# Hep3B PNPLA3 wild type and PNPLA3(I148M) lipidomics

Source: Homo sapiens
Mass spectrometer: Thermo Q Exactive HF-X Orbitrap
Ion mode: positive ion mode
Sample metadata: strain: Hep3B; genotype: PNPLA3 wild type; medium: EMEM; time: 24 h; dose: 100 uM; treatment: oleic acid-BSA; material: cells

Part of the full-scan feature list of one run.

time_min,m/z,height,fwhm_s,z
10.19,870.5223,6.7e5,14,1
10.19,787.9822,5.2e5,14,-
10.20,1560.0987,5.2e5,8,-
10.22,524.5037,9.0e5,8,-
10.23,824.5422,1.5e6,17,-
10.23,814.5600,7.3e5,10,-
10.23,1586.1123,6.7e5,11,1
10.25,786.5315,1.9e6,5,-
10.25,844.5257,1.9e6,14,1
10.25,813.3040,9.0e5,14,-
10.25,896.5389,7.1e5,9,1
10.25,1519.0555,5.9e5,6,-
10.25,890.5756,5.7e5,8,-
10.26,570.5466,2.9e6,6,1
10.26,847.6014,2.0e6,6,1
10.26,850.6039,1.5e6,12,1
10.26,760.4853,1.3e6,5,1
10.26,1544.0676,1.1e6,11,1
10.26,799.9179,1.0e6,13,-
10.26,800.9067,5.3e5,11,-
10.28,597.4874,2.5e6,6,1
10.28,842.5887,1.1e6,9,1
10.28,791.5390,1.1e6,10,-
10.28,825.5460,7.6e5,11,-
10.28,716.5493,5.1e5,13,-
10.31,752.5587,1.8e6,13,1
10.31,866.5898,8.0e5,7,1
10.31,676.4904,6.3e5,13,-
10.31,1502.0210,5.0e5,7,1
10.32,708.6090,2.8e6,15,-
10.34,664.5269,3.7e6,18,1
10.34,744.6975,7.2e5,8,-
10.35,601.5184,3.0e6,8,1
10.35,878.5741,2.1e6,7,1
10.35,1570.0834,1.2e6,9,1
10.35,758.3820,6.0e5,6,-
10.35,802.4722,5.9e5,8,-
10.37,707.6055,5.3e6,16,-
10.37,313.2734,3.0e6,10,1
10.37,766.5585,2.6e6,6,1
10.37,1528.0368,2.4e6,6,1
10.37,749.5329,1.8e6,7,1
10.37,861.5466,8.6e5,8,1
10.37,703.5467,7.5e5,10,-
10.37,808.4850,7.3e5,9,-
10.37,770.7351,6.7e5,7,-
10.37,709.6119,6.6e5,16,-
10.37,771.5160,6.4e5,8,-
10.37,1482.0519,5.6e5,7,-
10.37,1550.0221,5.5e5,8,-
10.38,623.5029,5.6e6,8,1
10.38,786.5014,5.1e6,8,1
10.38,1520.0668,5.4e5,12,1
10.40,1050.6929,1.7e6,8,1
10.40,386.3413,7.6e5,12,-
10.40,723.5735,7.2e5,17,-
10.40,709.5563,6.1e5,17,-
10.40,574.4463,6.0e5,11,-
10.40,717.6125,5.2e5,28,-
10.41,492.4771,3.5e6,8,1
10.41,822.5272,2.4e6,10,1
10.41,1539.0614,1.2e6,7,1
10.41,743.6761,1.0e6,16,-
10.41,854.5667,5.4e5,15,1
10.43,902.5744,4.7e6,6,1
10.43,625.5187,3.7e6,7,1
10.43,532.4697,3.2e6,7,1
10.43,510.4878,2.7e6,8,1
10.43,885.5480,1.6e6,6,1
10.44,384.3255,9.0e5,15,1
10.44,772.5485,6.2e5,12,-
10.46,729.6609,6.4e6,15,1
10.46,862.6244,3.6e6,8,1
10.46,726.5061,2.2e6,9,1
10.46,882.6004,2.0e6,12,-
10.46,884.6071,1.6e6,9,1
10.46,727.6707,1.1e6,13,1
10.46,691.5746,1.0e6,12,1
10.46,731.6857,9.4e5,14,-
10.46,227.0701,9.1e5,267,-
10.46,647.6451,7.4e5,13,1
10.46,840.5536,7.2e5,11,1
10.46,698.5564,5.5e5,6,-
10.46,526.4824,5.5e5,11,-
10.47,887.5626,3.1e6,6,1
10.47,816.5493,1.3e6,11,1
10.47,866.5752,9.0e5,5,1
10.47,702.5059,8.3e5,12,-
10.47,709.6912,6.2e5,10,1
10.47,820.5148,5.7e5,30,-
10.47,520.5086,5.6e5,13,-
10.47,758.6766,5.1e5,16,-
10.49,755.5566,2.7e6,8,-
10.49,909.5447,1.3e6,5,1
10.49,589.5185,7.7e5,6,1
10.50,928.5905,1.4e6,9,1
10.50,728.5205,9.7e5,13,-
10.50,813.4967,6.6e5,8,-
10.52,640.5875,1.9e6,9,1
10.52,690.5403,1.5e6,13,-
10.52,883.6025,1.2e6,12,-
10.52,651.5346,1.1e6,7,1
10.52,751.5682,9.1e5,10,-
10.53,797.5302,5.3e6,10,1
10.53,748.5105,9.6e5,9,-
10.53,1567.1153,9.4e5,4,-
10.53,734.5675,8.9e5,8,1
10.53,858.5971,8.2e5,7,-
10.53,836.5921,8.1e5,4,-
10.55,603.5338,1.0e6,11,-
10.55,604.5377,7.4e5,4,-
10.56,1478.1157,4.9e6,6,1
10.56,750.5648,2.1e6,10,-
10.56,1500.0949,1.5e6,6,1
10.56,740.5583,1.1e6,11,1
10.58,741.5282,6.1e6,14,1
10.58,890.5750,5.3e6,5,1
10.58,613.5189,4.8e6,5,1
10.58,786.5277,2.1e6,14,-
10.58,873.5500,2.0e6,6,1
10.58,787.5273,2.0e6,12,-
10.59,707.5834,3.9e6,10,-
10.59,703.7300,1.5e6,11,-
10.59,728.5664,1.3e6,11,-
10.59,916.5894,1.0e6,5,-
10.59,1434.1059,9.6e5,8,-
10.61,698.1475,5.8e6,11,-
10.61,709.0653,5.7e6,6,-
10.61,704.6499,4.4e6,11,-
10.61,703.6669,3.5e6,11,-
10.61,699.1390,2.5e6,7,-
10.61,710.0790,2.4e6,11,-
10.61,1066.3482,1.9e6,7,-
10.61,703.2185,1.8e6,5,-
10.61,1074.3350,1.7e6,7,-
10.61,714.5624,1.3e6,6,-
10.61,1485.1332,1.2e6,8,-
10.62,1428.1232,5.9e6,7,1
10.62,703.4597,2.3e6,11,1
10.62,703.9167,2.3e6,6,1
10.62,723.0481,2.1e6,9,-
10.62,1456.0924,1.1e6,8,-
10.62,1428.6257,1.0e6,4,1
10.63,1076.8400,2.1e6,7,2
10.63,1417.6320,1.5e6,6,2
10.63,1467.1052,1.4e6,10,1
10.63,1433.1045,1.2e6,12,-
10.65,1459.1204,1.8e6,10,1
10.65,1066.8518,1.4e6,7,-
10.65,391.7771,1.2e6,11,-
10.66,1445.1256,5.0e6,7,1
10.66,569.5414,3.4e6,6,-
10.66,703.2381,2.3e6,6,-
10.66,1074.8350,1.2e6,7,-
10.66,657.5918,6.6e5,8,-
10.68,742.5619,7.8e6,5,1
10.68,685.5676,3.4e6,11,1
10.68,709.5828,1.3e6,18,-
10.68,723.5491,1.1e6,7,-
10.69,518.4927,6.6e6,5,1
10.69,536.5040,4.9e6,5,1
10.69,702.6515,3.3e6,12,-
10.69,836.5435,1.8e6,6,-
10.69,496.4197,1.1e6,5,-
10.69,563.5040,1.0e6,7,-
10.71,661.5285,3.9e6,5,1
10.71,812.5432,3.5e6,6,1
10.71,820.5858,3.4e6,8,1
10.71,666.6026,2.6e6,7,-
10.71,729.6607,2.5e6,5,1
10.71,850.6051,1.8e6,4,-
10.71,793.5426,1.1e6,11,-
10.71,1550.1202,9.2e5,6,-
10.71,1531.1172,9.2e5,6,-
10.71,766.5702,8.3e5,7,-
10.71,384.3254,7.9e5,4,-
10.72,667.6132,6.1e6,10,1
10.72,776.5815,3.3e6,10,1
10.72,778.5357,3.1e6,11,-
10.72,745.6556,2.1e6,5,-
10.72,702.5347,1.4e6,52,-
10.72,558.4851,1.4e6,3,-
10.72,1589.1338,1.3e6,10,-
10.72,684.6103,1.2e6,4,-
10.72,699.6041,8.0e5,11,-
10.74,665.6555,6.3e6,10,1
10.74,813.3058,4.0e6,7,-
10.74,799.9151,3.9e6,7,-
10.74,844.5259,3.8e6,7,1
10.74,908.6167,1.9e6,8,1
10.74,800.9058,1.8e6,9,-
10.74,814.3226,1.8e6,10,-
10.74,1562.1154,1.3e6,6,1
10.74,806.1553,8.4e5,4,-
10.74,201.8943,7.9e5,4,-
10.75,1638.1462,4.2e6,9,1
10.75,201.6437,1.2e6,9,-
10.75,201.8895,8.0e5,6,-
10.77,1409.1043,3.3e6,8,1
10.77,798.5285,1.9e6,10,-
10.77,201.6382,1.3e6,10,-
10.77,723.6013,1.3e6,11,-
10.77,1462.0817,1.2e6,4,1
10.77,302.7901,1.0e6,19,-
10.77,1536.1581,9.3e5,4,-
10.77,807.0026,9.3e5,5,-
10.78,760.6280,5.3e6,9,1
10.78,745.4974,2.2e6,9,-
10.78,858.5990,1.7e6,11,1
10.78,1444.1782,1.3e6,5,-
10.81,737.6398,7.1e6,9,-
10.81,707.5988,3.7e6,9,1
10.81,706.8782,1.6e6,7,-
10.83,712.5451,1.6e6,6,-
10.84,712.0602,4.3e6,9,-
10.84,701.0823,4.0e6,10,-
10.84,744.4954,4.0e6,11,-
10.84,832.4912,3.4e6,5,-
10.84,722.5520,3.1e6,7,-
10.84,713.0738,1.8e6,11,-
10.84,840.6675,1.3e6,6,-
10.84,208.1424,1.0e6,10,-
10.86,1665.1652,2.6e6,6,-
10.86,825.6063,2.2e6,9,-
10.86,839.6515,2.0e6,7,-
10.86,702.0722,1.7e6,11,-
10.86,1488.0976,1.5e6,9,-
10.86,826.5987,1.1e6,10,-
10.87,714.5055,2.0e6,19,-
10.87,870.5411,1.7e6,9,-
10.87,1664.1613,1.6e6,11,-
10.87,706.8915,1.0e6,12,-
10.87,702.5358,9.8e5,10,-
10.89,1596.1005,5.8e6,6,1
10.89,1570.0829,2.3e6,8,1
10.89,482.4045,9.7e5,5,-
10.90,1564.1319,5.2e6,8,1
10.90,520.5085,2.6e6,4,-
10.90,878.5728,1.7e6,4,-
10.92,682.5606,7.3e6,4,1
10.92,786.5030,4.4e6,8,1
10.92,1518.0527,1.1e6,4,-
10.93,732.2063,1.3e6,6,-
10.95,1622.1150,3.3e6,9,1
10.96,653.5470,1.5e6,9,-
10.97,738.3801,5.4e6,7,-
10.97,726.7945,5.0e6,8,-
10.97,664.4910,4.0e6,6,1
10.97,797.0722,3.2e6,6,-
10.97,784.0832,3.1e6,5,-
10.97,727.7846,2.3e6,9,-
10.97,739.3966,2.1e6,6,-
10.99,1602.0505,1.6e6,4,-
11.00,627.5341,5.1e6,6,1
11.00,887.5622,2.3e6,4,-
11.00,930.6019,2.2e6,11,-
11.00,1946.8456,1.5e6,4,2
11.00,1544.0656,1.5e6,6,1
11.02,904.5894,5.1e6,7,1
11.02,739.5964,1.5e6,6,-
11.02,523.4713,1.1e6,6,-
11.03,732.4926,7.6e6,18,-
11.03,911.5649,3.4e6,5,-
11.03,732.6740,2.5e6,19,-
11.03,1701.0927,1.9e6,4,-
11.03,1603.0524,1.4e6,5,-
11.05,770.5078,2.1e6,23,-
11.06,1572.0992,7.5e6,6,1
11.06,679.5452,2.0e6,10,-
11.08,732.6963,2.3e6,5,-
11.08,732.9136,2.2e6,13,-
11.09,732.6522,3.7e6,23,-
11.11,678.5436,4.8e6,11,-
11.11,1488.0916,2.5e6,6,1
11.11,784.5323,1.7e6,9,-
11.11,794.5677,1.4e6,7,-
11.11,1513.6043,1.3e6,4,-
11.12,1422.0515,3.5e6,9,-
11.12,884.6147,2.3e6,10,-
11.12,550.4913,1.7e6,14,-
11.12,658.5083,1.4e6,11,-
11.12,758.9448,1.4e6,6,-
11.13,804.5499,7.7e6,10,1
11.13,577.5193,6.4e6,5,1
11.13,1565.1340,5.5e6,9,-
11.13,214.4652,4.1e6,15,-
11.13,717.5888,3.9e6,11,1
11.13,858.5996,1.5e6,7,-
11.15,854.5746,5.2e6,7,1
11.15,732.1794,2.2e6,13,-
11.15,1513.0991,1.9e6,8,-
11.15,732.9040,1.6e6,6,-
11.16,738.3811,6.1e6,8,-
11.16,726.7951,5.8e6,8,-
11.16,781.5543,5.7e6,18,-
11.16,776.2094,3.1e6,7,-
11.16,789.0045,3.0e6,7,-
11.16,739.3948,3.0e6,7,-
11.16,727.7863,2.8e6,7,-
11.18,1448.0686,2.5e6,10,1
11.18,1563.1165,1.3e6,6,-
11.19,1590.1469,5.6e6,9,1
11.19,862.5576,4.3e6,9,-
11.19,549.4874,3.3e6,13,-
11.19,758.1823,1.6e6,10,-
11.19,796.5239,1.3e6,13,-
11.21,830.5669,6.1e6,11,1
11.21,736.5109,4.1e6,10,1
11.21,202.1474,1.4e6,9,-
11.22,1616.1601,4.3e6,8,1
11.22,202.1424,1.3e6,11,-
11.24,1594.1053,1.9e6,6,-
11.24,816.5506,1.6e6,9,-
11.25,651.5342,4.8e6,7,1
11.25,1595.1075,4.0e6,9,1
11.25,1621.1225,3.7e6,8,1
11.25,1671.1429,2.5e6,5,1
11.25,885.5461,2.1e6,8,-
11.25,1593.1615,1.7e6,26,-
11.25,1579.0711,1.4e6,5,-
11.26,1472.0680,6.1e6,7,1
11.26,758.4652,2.9e6,23,-
11.26,1577.0585,1.9e6,5,-
11.26,302.7892,1.2e6,33,-
11.28,1603.0764,4.2e6,7,1
11.28,842.5681,4.0e6,6,1
11.28,524.5032,1.9e6,5,-
11.28,758.1696,1.4e6,4,-
11.29,1548.0996,6.1e6,9,1
11.29,1480.0358,5.5e6,5,1
11.29,808.6550,4.8e6,11,-
11.29,506.4928,1.8e6,8,-
11.31,764.7104,4.7e6,16,-
11.31,752.4990,4.4e6,18,-
11.31,1456.0365,4.2e6,7,1
11.31,765.7272,2.0e6,17,-
11.31,1602.0705,1.5e6,9,-
11.32,762.5791,4.9e6,17,-
11.34,1574.1154,4.9e6,10,1
11.34,551.5034,2.0e6,9,-
11.34,1528.0541,1.9e6,4,1
11.35,1627.0769,2.8e6,5,1
11.35,760.3732,1.9e6,12,-
11.35,772.7779,1.9e6,11,-
11.37,930.6051,4.8e6,14,1
11.37,1645.1236,4.0e6,8,1
11.37,789.5195,2.2e6,5,-
11.38,802.6065,1.4e6,10,-
11.40,1791.1494,4.9e6,4,1
11.40,778.5373,3.8e6,12,1
11.40,341.3048,2.3e6,5,-
11.40,837.6101,1.7e6,14,-
11.41,909.5462,3.9e6,7,1
11.41,851.5618,1.9e6,14,-
11.41,1601.1347,1.0e6,11,-
11.42,1676.0912,1.2e6,5,-
11.44,1515.0629,2.0e6,5,-
11.45,1679.1088,1.5e6,5,1
11.45,1557.0857,1.3e6,7,-
11.47,1558.0831,4.1e6,7,1
11.47,1555.0736,3.0e6,7,-
11.47,339.2890,1.3e6,31,-
11.47,730.5940,8.6e5,8,-
11.48,1543.1518,6.3e6,12,1
11.48,653.5488,3.9e6,7,1
11.48,858.5989,1.4e6,11,-
11.48,1507.0846,1.2e6,7,-
11.48,758.1766,1.1e6,8,-
11.48,1600.1281,9.1e5,6,-
11.50,1569.1682,3.2e6,13,-
11.50,913.5800,1.5e6,5,-
11.50,1573.1143,1.2e6,12,-
11.50,1547.0986,1.0e6,18,-
11.50,726.7912,8.7e5,13,-
11.50,771.5143,7.8e5,9,-
11.51,651.5342,5.3e6,8,1
11.51,850.5592,3.0e6,17,-
11.51,792.0652,1.5e6,11,-
11.51,810.5240,1.4e6,10,-
11.51,1580.0847,1.3e6,15,-
11.51,738.3832,8.9e5,11,-
11.53,575.5027,7.2e6,12,1
11.53,781.5545,6.0e6,21,-
11.53,1576.1255,2.9e6,17,1
11.53,1474.0830,2.3e6,15,-
11.53,1508.0709,2.0e6,16,1
11.53,731.6033,1.2e6,14,-
11.54,791.0475,3.8e6,10,-
11.54,778.1986,3.3e6,11,-
11.54,1570.1694,2.0e6,11,-
11.54,779.1902,2.0e6,10,-
11.54,214.4680,1.5e6,6,-
11.54,1584.1004,1.5e6,4,1
11.54,1503.1114,9.2e5,4,-
11.54,780.5907,8.8e5,17,-
11.54,685.4353,6.5e5,6,-
11.56,790.5768,3.9e6,13,-
11.56,723.5095,3.9e6,13,1
11.56,738.5049,1.8e6,8,1
11.56,828.6223,1.2e6,13,-
